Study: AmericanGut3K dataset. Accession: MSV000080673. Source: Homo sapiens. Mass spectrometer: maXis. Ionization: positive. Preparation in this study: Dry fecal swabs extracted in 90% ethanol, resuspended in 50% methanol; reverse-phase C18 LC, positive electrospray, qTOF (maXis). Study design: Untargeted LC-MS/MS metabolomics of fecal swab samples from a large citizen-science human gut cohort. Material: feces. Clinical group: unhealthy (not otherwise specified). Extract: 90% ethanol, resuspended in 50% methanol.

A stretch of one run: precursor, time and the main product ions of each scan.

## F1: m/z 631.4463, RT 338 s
631.4456	30,
614.4207	8,
613.4162	21,
463.2503	2,
331.2476	2,
200.1727	12,
199.1693	100,
177.1117	3,
133.0850	5,
89.0589	5

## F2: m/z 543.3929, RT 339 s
543.3930	8,
527.3715	2,
526.3677	4,
525.3633	15,
200.1726	14,
199.1693	100,
177.1116	2,
133.0856	4,
89.0595	4

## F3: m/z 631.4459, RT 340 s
631.4456	17,
614.4178	4,
613.4154	12,
463.2481	2,
201.1761	1,
200.1724	13,
199.1689	100,
177.1116	3,
133.0856	5,
89.0592	4

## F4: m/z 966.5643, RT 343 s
949.5387	5,
939.8081	6,
871.5747	8,
870.5815	48,
869.5793	100,
866.6510	6,
865.6459	11,
851.5476	4,
497.2582	5,
177.1124	11

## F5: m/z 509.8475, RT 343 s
469.2981	16,
468.8050	32,
468.3000	100,
430.3239	15,
429.3265	25,
243.1479	16,
177.1111	18,
133.0893	13,
85.1051	15,
80.0538	18

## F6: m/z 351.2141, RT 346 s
351.2116	100,
349.1762	12,
336.2898	10,
322.2230	9,
293.1715	14,
252.3021	17,
233.1487	9,
151.0480	10,
95.0873	14,
95.0471	9

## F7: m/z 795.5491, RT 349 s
795.5497	100,
793.5304	11,
793.4758	7,
791.5923	6,
715.5280	11,
695.4800	10,
694.4780	23,
675.4523	9,
371.1608	7,
89.0592	6

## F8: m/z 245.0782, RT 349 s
245.0797	100,
169.1013	6,
168.9193	5,
147.0710	8,
124.0849	11

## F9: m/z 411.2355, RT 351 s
411.2311	100,
409.2606	26,
409.2219	17,
371.1642	12,
351.2105	27,
340.3706	12,
291.1977	17,
233.2017	15,
215.0983	13,
199.1747	14

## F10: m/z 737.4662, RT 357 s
737.4719	100,
735.4779	20,
735.3033	6,
734.4708	34,
733.4787	20,
688.4362	9,
644.4952	6,
385.1900	8,
213.1856	6,
85.1012	7

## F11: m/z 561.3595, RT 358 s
561.3597	100,
559.3777	4,
558.3474	6,
513.3301	4,
512.8356	4,
512.3298	22,
501.8450	5,
144.0765	5,
133.0851	6,
89.0611	5

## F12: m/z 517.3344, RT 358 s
517.3359	100,
515.3267	5,
514.3052	9,
468.7968	20,
468.2976	24,
441.2851	6,
261.2192	6,
258.2459	5,
155.1004	4,
121.1003	4

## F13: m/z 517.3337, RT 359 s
517.3326	100,
515.3295	7,
468.7988	17,
468.2959	44,
465.8167	9,
441.3079	6,
261.2287	5,
203.1784	6,
133.0842	6,
89.0602	15

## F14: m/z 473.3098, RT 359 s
473.3105	100,
449.1758	10,
441.6964	9,
425.2762	9,
424.7740	21,
424.2739	15,
329.1921	7,
251.1700	7,
234.1904	9,
199.1631	7

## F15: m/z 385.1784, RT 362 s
385.1808	100,
383.2360	9,
345.2054	7,
341.1901	6,
321.2099	6,
205.1920	6,
144.0962	7,
133.0609	11,
105.0725	9,
81.0717	7

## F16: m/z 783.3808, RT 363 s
783.3754	100,
781.3951	73,
780.4015	22,
779.4956	20,
723.3602	25,
721.3859	21,
199.1734	15,
171.1378	11,
147.1180	12,
141.0684	13

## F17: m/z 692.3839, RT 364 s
692.3772	51,
690.4592	31,
689.4461	100,
637.3269	38,
635.3364	60,
616.3394	51,
555.3224	34,
435.2742	40,
255.2102	56,
171.1130	32

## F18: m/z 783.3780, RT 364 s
783.3765	100,
781.3951	95,
723.3586	19,
663.3437	26,
661.3570	21,
603.3054	17,
601.3317	29,
483.2708	24,
481.2972	22,
171.1397	18

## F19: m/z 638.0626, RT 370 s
638.0613	80,
636.4011	40,
636.0761	27,
630.3967	25,
291.2327	37,
227.2001	29,
221.1408	29,
177.1117	52,
133.0856	100,
89.0585	62

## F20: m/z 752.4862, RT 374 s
752.4863	100,
749.9558	2,
749.4508	2,
551.3068	3,
228.2032	1,
227.1995	2

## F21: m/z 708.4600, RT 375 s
708.4596	100,
507.2771	3

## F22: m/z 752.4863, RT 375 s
752.4865	100,
551.3054	3,
228.2045	2,
227.2009	2

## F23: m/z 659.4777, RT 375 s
659.4780	15,
642.4496	4,
641.4473	9,
463.2520	2,
229.2072	1,
228.2038	16,
227.2006	100,
177.1123	2,
133.0857	6,
89.0592	6

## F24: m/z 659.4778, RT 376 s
659.4772	17,
642.4517	4,
641.4485	10,
463.2532	2,
229.2066	1,
228.2043	16,
227.2005	100,
177.1122	2,
133.0857	5,
89.0592	6

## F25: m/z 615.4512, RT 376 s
615.4512	12,
598.4230	4,
597.4216	11,
419.2265	2,
229.2067	1,
228.2042	14,
227.2006	100,
177.1113	2,
133.0856	5,
89.0590	4

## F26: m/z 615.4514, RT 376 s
615.4515	20,
599.4279	2,
598.4252	6,
597.4215	19,
229.2071	2,
228.2040	16,
227.2006	100,
177.1122	3,
133.0854	5,
89.0591	5

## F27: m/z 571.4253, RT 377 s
571.4250	10,
554.3986	5,
553.3951	16,
375.1989	1,
229.2067	2,
228.2038	16,
227.2007	100,
177.1117	2,
133.0858	4,
89.0595	4

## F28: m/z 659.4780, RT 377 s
659.4777	18,
642.4496	4,
641.4475	10,
597.4207	2,
463.2504	2,
228.2038	16,
227.2005	100,
177.1125	2,
133.0855	6,
89.0592	5

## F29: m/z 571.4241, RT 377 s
571.4241	11,
554.3978	6,
553.3951	17,
229.2059	2,
228.2037	15,
227.2004	100,
177.1113	2,
133.0855	4,
89.0593	4

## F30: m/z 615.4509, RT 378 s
615.4508	15,
598.4246	5,
597.4219	12,
553.3964	2,
229.2065	2,
228.2038	17,
227.2007	100,
177.1115	3,
133.0851	5,
89.0589	4

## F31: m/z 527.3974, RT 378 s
527.3983	5,
510.3734	5,
509.3688	15,
229.2073	1,
228.2036	15,
227.2006	100,
177.1131	2,
133.0857	4,
89.0593	3

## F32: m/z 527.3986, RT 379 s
527.3977	6,
510.3729	5,
509.3690	17,
229.2070	2,
228.2040	15,
227.2004	100,
177.1123	2,
133.0858	3,
89.0593	3

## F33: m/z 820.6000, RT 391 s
820.6052	100,
817.4953	13,
763.3895	11,
722.5184	29,
721.5128	69,
703.3699	15,
523.2990	15,
177.1159	29,
133.0847	36,
89.0596	18

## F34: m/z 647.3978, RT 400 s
647.3972	100,
645.4558	1,
645.4100	3,
644.4050	4,
465.3205	2,
447.2213	2,
371.1929	2,
285.2523	2,
228.2042	3,
227.2026	2

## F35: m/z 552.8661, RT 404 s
552.8690	3,
551.3453	3,
550.3431	3,
509.3697	3,
256.2369	7,
255.2317	22,
228.2023	16,
227.1999	100,
133.0836	4,
89.0592	6

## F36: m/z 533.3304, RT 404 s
533.3309	98,
531.3835	48,
531.3032	7,
530.3118	8,
522.3337	8,
256.2352	12,
255.2314	100,
227.2004	33,
133.0854	14,
89.0577	10

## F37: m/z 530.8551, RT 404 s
530.8525	9,
529.2997	48,
522.8398	4,
522.3386	4,
457.2729	11,
256.2348	15,
255.2311	100,
177.1132	4,
133.0867	16,
89.0615	6

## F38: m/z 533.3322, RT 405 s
533.3315	100,
531.3824	24,
531.3032	5,
530.3019	10,
256.2352	9,
255.2330	57,
227.2017	20,
177.1098	5,
133.0856	9,
89.0580	7

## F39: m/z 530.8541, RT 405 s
530.8557	9,
529.3002	66,
522.8462	7,
457.2789	7,
257.2391	6,
256.2326	15,
255.2322	100,
255.1944	5,
210.1165	7,
133.0861	6

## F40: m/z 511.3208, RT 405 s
511.3172	100,
500.8278	4,
256.2349	11,
255.2328	80,
228.2077	6,
227.2015	37,
211.2002	3,
177.1121	7,
133.0848	11,
89.0586	8

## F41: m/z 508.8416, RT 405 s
508.8382	5,
507.2916	8,
500.3289	6,
256.2363	15,
255.2320	100,
228.2043	15,
227.2015	72,
133.0849	15,
89.0593	11,
87.0417	4

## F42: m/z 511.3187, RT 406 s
511.3179	100,
508.8413	4,
500.3223	3,
256.2341	11,
255.2309	64,
228.2043	5,
227.2004	39,
177.1124	4,
133.0852	8,
89.0592	8

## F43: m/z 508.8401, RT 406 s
507.2852	8,
256.2358	23,
255.2323	98,
228.2027	8,
227.2007	100,
211.2069	6,
210.1160	6,
177.1150	8,
133.0849	11,
89.0594	11

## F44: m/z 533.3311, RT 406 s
533.3317	100,
531.3578	27,
531.2914	7,
530.8461	6,
530.3041	8,
522.3365	6,
307.2614	4,
256.2342	8,
255.2310	57,
227.2002	6

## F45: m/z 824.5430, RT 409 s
824.5437	100,
820.5907	2,
595.3317	2,
256.2359	2,
255.2321	2

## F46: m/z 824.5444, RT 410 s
824.5442	100,
820.5916	2,
595.3303	3,
256.2344	2,
255.2332	2

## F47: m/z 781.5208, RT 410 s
781.5209	10,
779.5137	100

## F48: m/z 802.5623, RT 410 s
802.5630	11,
387.3113	4,
299.2592	1,
265.1640	2,
256.2350	18,
255.2320	100,
221.1376	2,
177.1109	4,
133.0853	9,
89.0593	7

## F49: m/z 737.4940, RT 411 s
737.4941	11,
735.4882	100,
507.2773	1

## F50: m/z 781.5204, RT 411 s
781.5216	11,
779.5140	100,
551.3043	1

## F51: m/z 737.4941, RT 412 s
737.4948	10,
735.4877	100,
507.2773	1

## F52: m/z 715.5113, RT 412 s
715.5130	1,
713.5045	12,
387.3106	2,
257.2373	2,
256.2348	18,
255.2318	100,
221.1369	1,
177.1120	4,
133.0854	7,
89.0593	5

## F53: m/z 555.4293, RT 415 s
555.4310	7,
538.4048	5,
537.3995	18,
331.1732	1,
257.2390	2,
256.2348	18,
255.2318	100,
177.1115	1,
133.0853	3,
89.0593	2

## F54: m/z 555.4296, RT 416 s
555.4305	11,
539.4047	2,
538.4037	8,
537.4001	24,
257.2364	2,
256.2353	17,
255.2319	100,
177.1118	2,
133.0858	4,
89.0595	2

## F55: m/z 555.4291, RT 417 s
555.4283	7,
538.4037	4,
537.4014	17,
257.2383	2,
256.2357	17,
255.2315	100,
177.1117	2,
133.0860	3,
89.0592	3

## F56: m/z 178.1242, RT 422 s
178.1219	100,
159.0436	5,
149.0223	52,
146.0297	9,
142.9706	5,
133.0509	6,
119.0502	26

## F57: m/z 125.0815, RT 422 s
125.0839	100,
122.0246	26,
84.0424	15

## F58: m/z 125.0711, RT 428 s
125.0711	100,
84.0449	27

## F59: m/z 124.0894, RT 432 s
124.1112	6,
124.0868	100,
124.0403	12,
123.9513	3,
123.8552	4,
123.0907	22

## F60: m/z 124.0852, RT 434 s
124.0857	100,
81.0692	3
